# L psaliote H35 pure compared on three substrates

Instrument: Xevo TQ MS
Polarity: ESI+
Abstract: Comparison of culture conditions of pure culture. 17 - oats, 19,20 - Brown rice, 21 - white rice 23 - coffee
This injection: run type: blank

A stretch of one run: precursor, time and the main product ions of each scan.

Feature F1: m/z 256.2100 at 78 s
# peak_mz,relative abundance
55.994,2931
72.979,2999
132.999,10000
135.115,3475
138.081,2181
146.987,3679
147.028,4226
153.120,2181
153.917,2181
172.859,2657
186.915,3475
188.907,3475
210.160,4906
216.897,2986
223.055,3408
237.003,3066
241.059,4155
241.084,3570

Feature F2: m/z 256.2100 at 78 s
# peak_mz,relative abundance
133.002,10000
142.906,1030
153.048,1310
171.851,2096
176.927,2280
176.938,1400
177.949,3588
188.910,1997
194.016,1341
196.910,2745
198.818,998
205.237,1435
210.070,1716
216.905,1653
217.856,2090
217.900,2403
220.992,1030
241.067,1030

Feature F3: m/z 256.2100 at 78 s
# peak_mz,relative abundance
60.002,1118
88.077,922
133.000,10000
148.932,1425
160.914,1928
174.969,894
176.926,1855
188.909,3756
189.908,1593
196.911,1788
197.001,1425
197.945,866
198.921,1285
199.103,1118
212.912,5757
214.934,1028
216.898,1338
218.939,1397

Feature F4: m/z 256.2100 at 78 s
# peak_mz,relative abundance
99.038,695
133.002,10000
149.096,830
153.912,598
168.954,820
171.115,1854
173.038,1371
173.960,1082
174.014,1101
188.904,2219
190.915,772
197.012,888
215.014,772
215.079,1274
216.906,1526
218.009,1274
221.965,791
242.129,772

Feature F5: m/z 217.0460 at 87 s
# peak_mz,relative abundance
75.058,3385
92.053,2864
132.058,1927
133.926,2407
142.904,1875
154.821,2552
165.919,6405
167.949,2708
183.931,10000
184.064,1978
199.012,2396
201.037,2489
214.964,2030

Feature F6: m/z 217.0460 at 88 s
# peak_mz,relative abundance
77.040,5714
116.921,3101
131.037,3142
131.974,3000
133.929,6859
142.908,6713
156.140,7430
158.896,4572
160.125,3000
171.056,3285
177.044,5857
178.952,10000
182.953,3000
183.934,9821
198.982,4143
199.050,3430
201.047,6819
202.056,3142

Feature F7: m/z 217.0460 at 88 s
# peak_mz,relative abundance
124.890,4680
128.053,1410
128.067,2245
128.975,1667
136.966,2557
142.068,1923
142.905,10000
150.966,1988
174.962,4357
181.916,2629
183.926,3046
183.937,6702
193.064,1283
199.931,2566
201.026,1988
201.043,3072
201.068,1499
203.090,5447

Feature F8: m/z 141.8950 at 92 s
# peak_mz,relative abundance
60.986,1458
100.960,952
102.014,10000
103.016,522
115.063,411
120.025,1169

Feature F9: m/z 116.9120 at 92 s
# peak_mz,relative abundance
53.054,1147
60.981,1311
78.995,696
90.040,595
102.004,2903
102.015,10000

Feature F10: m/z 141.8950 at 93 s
# peak_mz,relative abundance
60.988,1957
99.964,328
100.958,994
102.013,10000
103.016,790
103.964,550
120.024,1671

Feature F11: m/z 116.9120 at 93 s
# peak_mz,relative abundance
60.988,2510
90.032,1688
90.042,1243
102.013,10000
102.123,1678
115.053,2330

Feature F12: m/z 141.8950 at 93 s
# peak_mz,relative abundance
60.985,1029
100.953,793
102.013,10000
103.012,318
120.023,726
120.034,1444

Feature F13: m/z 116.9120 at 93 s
# peak_mz,relative abundance
61.016,616
90.040,1360
102.012,10000
102.078,688

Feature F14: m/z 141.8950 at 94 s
# peak_mz,relative abundance
60.986,1917
100.959,1226
102.013,10000

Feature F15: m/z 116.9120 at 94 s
# peak_mz,relative abundance
60.985,1498
90.036,771
102.013,10000
103.030,1128

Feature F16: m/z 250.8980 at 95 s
# peak_mz,relative abundance
109.101,2169
130.010,4180
160.959,2328
161.921,5977
165.994,1482
167.960,2117
167.997,3281
169.907,2275
176.050,1901
186.903,1904
192.981,1587
193.909,3650
204.950,10000
209.963,2910
211.000,1587
211.033,4919
222.963,2073
234.058,1534

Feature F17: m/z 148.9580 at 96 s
# peak_mz,relative abundance
78.996,2714
86.017,2504
88.982,6449
89.112,382
90.002,861
102.012,936
112.960,440
121.028,784
121.097,592
130.008,10000
130.093,1125
131.010,382
134.027,688

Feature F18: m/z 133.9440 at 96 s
# peak_mz,relative abundance
55.934,997
58.065,2060
60.996,1913
61.005,970
79.055,1210
93.071,925
96.961,10000
113.967,1566
128.944,2349
128.956,1763

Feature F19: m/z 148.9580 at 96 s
# peak_mz,relative abundance
60.989,732
78.998,2308
86.019,986
88.982,3079
93.030,659
93.038,383
95.060,425
107.062,340
120.023,471
121.026,986
130.008,10000
131.007,315
132.014,383

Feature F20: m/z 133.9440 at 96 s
# peak_mz,relative abundance
58.069,3535
77.034,1028
86.019,1452
93.057,1210
94.967,1048
96.961,10000
100.958,1129
104.968,1290
107.048,1290
117.061,1048

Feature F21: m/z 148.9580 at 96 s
# peak_mz,relative abundance
60.984,533
78.996,3601
86.020,3013
88.982,5887
93.033,304
102.020,654
106.985,807
121.028,4343
121.039,1319
124.037,320
130.008,10000
130.169,335

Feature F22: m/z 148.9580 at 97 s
# peak_mz,relative abundance
60.987,328
65.038,725
78.998,1064
86.018,1897
87.024,314
88.981,5431
102.014,505
105.033,392
121.031,1242
130.009,10000
130.129,600
131.022,846

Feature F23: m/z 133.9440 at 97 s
# peak_mz,relative abundance
55.936,1553
61.009,4089
74.005,1859
94.965,2975
96.953,1874
96.961,10000
118.034,6692

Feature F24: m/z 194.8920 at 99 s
# peak_mz,relative abundance
72.986,1736
85.024,1001
106.992,7715
108.968,1567
113.962,2386
113.970,2603
113.990,867
116.975,10000
134.994,4077
138.967,1877
154.909,2407
155.087,784
158.003,7720
176.050,868
176.069,1008
176.963,1324
178.066,1147
179.988,671

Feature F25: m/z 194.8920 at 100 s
# peak_mz,relative abundance
100.075,486
106.992,10000
111.984,1089
113.018,661
115.036,657
116.976,9048
117.044,504
134.995,875
138.959,1194
138.968,692
148.955,1108
150.969,603
155.026,875
157.998,1328
158.007,4939
173.082,506
179.982,772
179.993,488

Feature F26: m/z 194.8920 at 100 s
# peak_mz,relative abundance
63.002,1606
68.941,616
72.986,850
106.991,3435
113.941,814
113.963,1451
115.938,594
116.978,10000
116.986,1831
132.968,2134
138.966,528
149.971,726
155.999,682
158.002,6665
164.061,550
176.065,1034
176.956,2778
178.178,550

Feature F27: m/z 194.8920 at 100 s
# peak_mz,relative abundance
72.984,961
88.983,343
106.991,3992
107.102,345
113.960,988
116.976,10000
131.005,1404
138.965,801
153.021,456
153.914,529
156.985,591
158.001,4165
167.063,468
167.082,333
169.094,308
176.948,719
176.960,310
179.994,640

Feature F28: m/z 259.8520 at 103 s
# peak_mz,relative abundance
60.002,682
68.932,1921
104.970,1147
116.960,2004
133.000,10000
147.080,868
180.044,786
186.911,765
203.866,1860
204.956,2249
204.981,1384
214.932,1013
218.927,786
221.035,950
222.959,969
223.054,682
242.061,909
243.074,971

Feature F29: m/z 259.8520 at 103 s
# peak_mz,relative abundance
60.002,1088
104.972,1088
131.017,1066
133.002,10000
134.997,2218
160.913,2133
160.940,3198
171.948,981
180.919,1855
186.913,981
204.952,1407
217.952,969
218.907,1727
222.960,1279
241.065,1259
241.139,1088
243.096,1173
246.224,1578

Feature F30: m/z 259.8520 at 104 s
# peak_mz,relative abundance
121.067,973
133.001,10000
134.005,2886
137.884,1208
137.962,552
147.956,688
176.923,643
178.972,800
179.922,502
180.927,1114
180.957,1098
183.063,580
194.947,983
204.947,2949
222.963,627
225.066,1710
232.077,784
244.109,753

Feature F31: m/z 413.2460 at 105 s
# peak_mz,relative abundance
97.861,2646
158.906,3127
277.334,2839
317.222,1876
318.094,2166
325.964,2406
327.865,3127
338.939,2159
349.058,3005
353.221,5244
354.230,1876
355.238,10000
356.249,7026
371.034,1876
373.254,1781
395.076,3899
396.061,1876
396.266,9048

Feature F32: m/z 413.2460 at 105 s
# peak_mz,relative abundance
179.144,2793
309.240,4996
327.207,3385
328.814,3301
330.807,3555
337.840,3711
349.063,4571
351.060,3047
352.971,3301
353.229,6432
355.241,10000
368.236,4030
374.250,3555
381.256,3216
396.062,3810
396.277,3132
397.265,5925
398.239,5586

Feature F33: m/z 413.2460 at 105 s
# peak_mz,relative abundance
136.117,3057
255.118,3664
301.136,2209
302.150,2661
318.841,2761
325.199,2209
327.206,2587
337.124,2158
353.213,3179
354.213,3436
355.238,5370
368.237,2961
374.271,2259
379.239,3864
380.887,2459
395.064,2359
396.263,10000
396.294,2898

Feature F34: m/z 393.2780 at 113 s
# peak_mz,relative abundance
58.087,6257
110.119,8316
118.142,3052
183.194,5036
193.158,3509
233.933,3586
237.793,3052
248.001,9687
260.274,3129
278.844,3205
311.167,4348
314.270,4045
319.853,3892
338.932,10000
349.191,3356
350.884,3356
351.882,6713
386.008,6942

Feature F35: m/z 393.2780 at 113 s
# peak_mz,relative abundance
234.912,2783
262.961,2088
264.994,3093
283.873,2475
303.944,3248
306.840,2088
307.113,2783
313.168,3789
316.023,4872
318.860,7963
324.853,2166
333.813,2242
334.924,2011
338.911,2337
338.935,10000
341.864,2475
350.062,2088
359.183,3711

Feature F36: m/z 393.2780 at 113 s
# peak_mz,relative abundance
149.025,3822
244.879,2908
283.346,3618
286.854,3405
292.919,6199
292.933,3591
293.046,3477
304.895,3902
304.949,3049
305.830,4753
309.150,3192
311.163,3405
313.171,9219
334.839,4825
338.930,10000
340.937,3192
348.187,4256
354.224,3192

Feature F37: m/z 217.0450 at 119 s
# peak_mz,relative abundance
80.949,4824
92.897,2646
93.043,2941
108.012,3998
111.013,3941
133.932,3941
156.007,2705
159.997,3352
160.917,2705
171.035,2881
181.133,3822
183.932,10000
185.025,3176

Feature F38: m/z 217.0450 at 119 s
# peak_mz,relative abundance
100.968,2959
109.945,5462
116.981,2959
131.026,3746
133.927,10000
135.046,3528
138.973,3756
141.009,3414
143.954,2959
156.038,9104
158.906,4326
159.997,6147
160.918,5577
175.060,5691
183.934,7901
188.140,4097
200.045,3073
200.909,5236

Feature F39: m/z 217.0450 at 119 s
# peak_mz,relative abundance
102.008,5894
124.892,3788
133.934,8337
141.008,8432
155.073,7709
160.918,2842
173.136,6820
174.940,4059
175.058,8731
181.999,5760
182.988,3334
183.036,3182
183.936,10000
190.019,5152
194.975,3334
201.045,4242
203.053,3636
203.080,4546

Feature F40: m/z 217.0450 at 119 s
# peak_mz,relative abundance
95.902,4988
105.013,4751
114.014,4275
120.984,4037
133.930,7705
142.905,6889
157.004,7245
158.898,4157
160.002,2968
163.002,3919
163.145,5820
178.965,4988
183.921,3482
183.933,10000
200.017,3194
201.049,9147
202.049,5820
203.080,3801

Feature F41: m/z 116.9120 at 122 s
# peak_mz,relative abundance
60.986,2788
102.008,10000
102.016,7964

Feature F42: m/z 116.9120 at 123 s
# peak_mz,relative abundance
59.074,8247
102.011,10000
115.051,6099

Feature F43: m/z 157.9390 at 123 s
# peak_mz,relative abundance
72.986,8702
79.001,2441
79.052,3619
91.055,6381
97.968,3287
106.988,10000
106.997,1414
116.974,5448
116.982,3411
119.034,2514
120.027,4835
143.082,7353
146.078,5029

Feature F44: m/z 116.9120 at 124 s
# peak_mz,relative abundance
60.985,3940
102.012,10000

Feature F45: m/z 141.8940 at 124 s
# peak_mz,relative abundance
60.987,2262
100.956,573
102.013,10000
117.067,358
120.024,1361

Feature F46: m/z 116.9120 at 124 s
# peak_mz,relative abundance
102.014,10000
102.071,3394

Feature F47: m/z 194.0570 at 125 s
# peak_mz,relative abundance
72.937,3377
92.961,1497
107.049,2706
111.980,659
113.953,1607
113.965,3482
135.043,10000
136.049,1786
138.967,1468
141.959,1036
146.974,864
151.085,835
153.006,6161
154.020,2216
155.028,1958
156.997,749
178.029,1123
179.020,806

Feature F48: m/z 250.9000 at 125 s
# peak_mz,relative abundance
78.995,8589
130.962,10000
134.012,3333
138.025,5254
150.109,2373
160.960,5820
176.953,3164
178.968,2542
183.930,4180
188.154,3672
192.978,6152
194.956,2515
201.044,2429
204.946,6499
208.893,2793
234.002,5186
234.113,2317
234.222,2485

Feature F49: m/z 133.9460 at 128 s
# peak_mz,relative abundance
63.001,1277
70.953,1202
94.966,1878
96.957,2579
96.964,10000
107.052,1051
128.949,1577

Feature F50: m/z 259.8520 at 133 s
# peak_mz,relative abundance
133.001,10000
133.101,612
134.949,902
134.998,1636
137.970,596
144.000,1331
160.962,2059
169.939,551
176.930,1024
178.925,559
183.960,1177
197.859,642
200.900,933
204.939,684
204.954,3857
219.104,642
222.959,1835
236.051,1055

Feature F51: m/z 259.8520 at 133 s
# peak_mz,relative abundance
105.070,478
121.100,1032
133.002,10000
134.996,624
159.927,930
160.961,2025
165.057,465
171.025,531
175.968,704
185.002,492
204.915,690
204.925,439
204.950,4087
204.964,706
208.127,412
219.059,505
222.963,1581
225.863,704

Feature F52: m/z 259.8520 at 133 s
# peak_mz,relative abundance
60.006,486
120.083,471
132.915,957
133.002,10000
133.057,580
158.104,502
158.893,565
160.963,721
170.977,471
173.963,518
176.145,518
177.019,610
197.996,1067
204.955,4438
222.959,878
241.105,721
242.106,910
243.085,612

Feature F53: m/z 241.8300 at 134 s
# peak_mz,relative abundance
53.039,1584
140.942,4753
141.006,2603
142.906,1774
159.028,1921
160.917,2527
161.037,4753
183.932,10000
199.937,2866
201.041,1321
201.070,2227
202.922,2678
203.218,1433
206.062,1283
207.182,1584
235.009,3320

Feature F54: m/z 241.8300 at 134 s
# peak_mz,relative abundance
85.062,2008
108.060,2524
124.898,2061
125.968,1718
133.093,2263
138.999,2020
142.905,3635
156.032,2222
159.019,3738
183.033,3081
183.931,10000
186.107,4900
201.031,1898
201.043,2137
201.940,3435
204.957,2922
216.187,1818
226.077,2070

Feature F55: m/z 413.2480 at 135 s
# peak_mz,relative abundance
56.990,3898
113.134,3971
129.002,5480
146.112,5808
155.991,3677
258.209,4045
262.874,7328
282.318,4045
296.966,4486
300.895,4118
325.080,7649
340.260,4575
353.229,5286
355.235,7065
373.109,4633
380.816,5661
395.058,6299
396.268,10000

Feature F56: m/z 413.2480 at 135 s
# peak_mz,relative abundance
133.100,3267
233.018,2780
254.926,2710
269.897,3059
278.881,2679
328.887,4866
334.828,6219
334.843,6123
338.924,2780
353.215,5593
355.237,10000
356.252,6119
357.095,2634
369.237,2849
371.240,4379
373.247,4101
395.055,4032
396.111,5282

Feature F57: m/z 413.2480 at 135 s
# peak_mz,relative abundance
189.013,5742
209.080,1914
215.080,2074
301.086,2153
310.881,1962
316.350,3152
334.836,2512
338.914,4229
338.933,4402
353.202,1753
353.221,3616
353.248,2300
354.236,3828
355.238,10000
368.232,2629
373.244,2554
395.045,2751
396.266,5903

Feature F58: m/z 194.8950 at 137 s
# peak_mz,relative abundance
53.941,336
72.985,426
78.996,475
79.946,688
106.991,5225
111.971,400
113.963,4978
114.965,443
116.975,10000
135.042,1812
152.059,369
155.977,361
158.003,4182
171.094,656
176.962,465
177.987,352
179.989,865
180.818,1288

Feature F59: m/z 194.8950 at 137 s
# peak_mz,relative abundance
72.939,316
72.985,1453
78.997,381
88.983,475
106.988,2487
106.998,2131
113.942,459
113.962,1410
116.976,10000
135.045,1993
158.001,5020
158.101,575
158.140,352
175.025,306
176.065,582
178.068,359
178.082,359

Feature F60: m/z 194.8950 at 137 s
# peak_mz,relative abundance
60.985,465
72.939,831
72.987,843
78.994,1352
79.002,417
106.992,4309
111.972,999
113.962,3213
113.970,663
116.976,10000
135.043,2809
136.981,874
138.967,437
156.907,416
156.964,1155
157.038,479
158.001,5650
176.019,520

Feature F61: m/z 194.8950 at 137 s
# peak_mz,relative abundance
72.986,864
106.992,2969
113.960,581
116.977,10000
135.042,1047
155.027,482
155.972,604
158.001,6553
178.061,405

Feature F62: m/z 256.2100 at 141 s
# peak_mz,relative abundance
133.001,10000
139.965,1543
140.956,1096
156.086,894
168.947,721
171.977,534
186.912,519
186.957,490
188.920,851
189.033,534
200.937,490
211.072,505
214.919,577
215.009,764
216.902,880
225.069,678
238.997,692
239.094,735

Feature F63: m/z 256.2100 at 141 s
# peak_mz,relative abundance
61.004,1349
104.974,734
132.942,527
133.001,10000
157.013,717
173.947,734
192.981,595
193.978,666
199.916,1179
209.038,478
215.937,478
216.902,922
217.895,666
217.960,2032
217.984,805
223.009,581
238.896,478
240.873,649

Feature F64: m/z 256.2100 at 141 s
# peak_mz,relative abundance
104.971,1044
132.938,522
133.001,10000
139.007,703
142.996,519
168.950,1008
174.001,900
176.926,847
177.951,486
196.914,608
199.097,1440
199.972,991
205.904,648
214.932,575
216.909,720
217.951,617
217.962,709
219.049,540

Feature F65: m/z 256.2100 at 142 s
# peak_mz,relative abundance
104.968,1317
129.046,927
133.003,10000
152.915,651
160.911,828
168.906,976
168.946,569
173.978,651
173.998,553
189.903,504
197.000,1220
197.079,1041
214.955,618
216.992,1334
217.083,634
217.959,1710
220.996,488
222.073,651

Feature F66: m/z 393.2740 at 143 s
# peak_mz,relative abundance
116.972,5085
119.090,7929
122.993,6464
128.055,7500
161.876,3793
203.056,4219
224.047,8362
238.937,6206
239.984,10000
259.875,4138
268.886,4138
279.851,6379
291.833,5085
304.918,3707
349.058,4617
353.902,7585
354.233,3964
393.271,4440

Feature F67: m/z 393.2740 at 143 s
# peak_mz,relative abundance
107.085,4317
189.177,6002
268.126,5052
274.824,3263
289.320,4631
290.896,3790
290.914,4842
294.925,10000
298.995,4104
313.206,4883
318.890,4317
335.953,8001
337.951,3580
338.915,8136
339.925,3370
349.052,6693
349.088,4317
354.222,7477

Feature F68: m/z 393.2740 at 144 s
# peak_mz,relative abundance
133.039,2911
156.065,6331
233.038,2406
241.101,3671
274.936,3418
276.879,2784
291.991,2976
304.882,4240
313.201,4303
334.895,4366
335.887,3038
338.930,5238
349.055,10000
350.061,2279
351.883,2721
352.231,2406
352.879,2721
354.222,3798

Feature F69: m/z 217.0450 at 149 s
# peak_mz,relative abundance
55.931,5105
64.012,2655
77.038,2188
82.096,2605
92.902,8121
96.962,8175
108.061,2605
116.854,3073
133.928,10000
134.927,3073
159.796,3490
166.888,6040
173.130,2448
178.014,6145
179.032,3020
182.980,2343
199.106,2343
201.049,2605

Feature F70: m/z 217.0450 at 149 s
# peak_mz,relative abundance
86.976,4929
92.900,3617
96.965,1755
117.940,2030
133.929,6525
141.011,10000
144.089,2755
158.041,2459
158.899,2465
160.999,2537
174.971,5123
176.017,5074
178.007,9406
178.019,3205
183.073,2030
183.932,2827
201.046,4510
202.060,1905

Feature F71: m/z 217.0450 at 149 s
# peak_mz,relative abundance
96.960,4250
128.953,1499
133.926,8647
135.991,1650
137.991,4611
141.008,2049
158.002,2699
160.004,2349
173.084,1600
178.010,2699
178.068,3249
181.049,1799
182.977,3849
183.931,3150
192.063,4798
199.068,10000
199.131,1396
201.042,8346

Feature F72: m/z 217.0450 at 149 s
# peak_mz,relative abundance
88.929,1602
92.047,1879
96.958,2265
121.096,1658
133.924,5600
137.922,1824
148.986,2100
155.076,1768
175.052,2154
175.964,1934
176.063,1988
176.103,6740
178.004,6320
178.018,2798
179.053,2874
183.926,4255
183.943,1815
201.043,10000

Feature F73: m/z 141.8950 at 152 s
# peak_mz,relative abundance
60.988,1410
102.014,10000
103.012,641
120.022,1185

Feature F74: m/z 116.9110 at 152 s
# peak_mz,relative abundance
78.043,5454
90.048,7837
102.011,10000
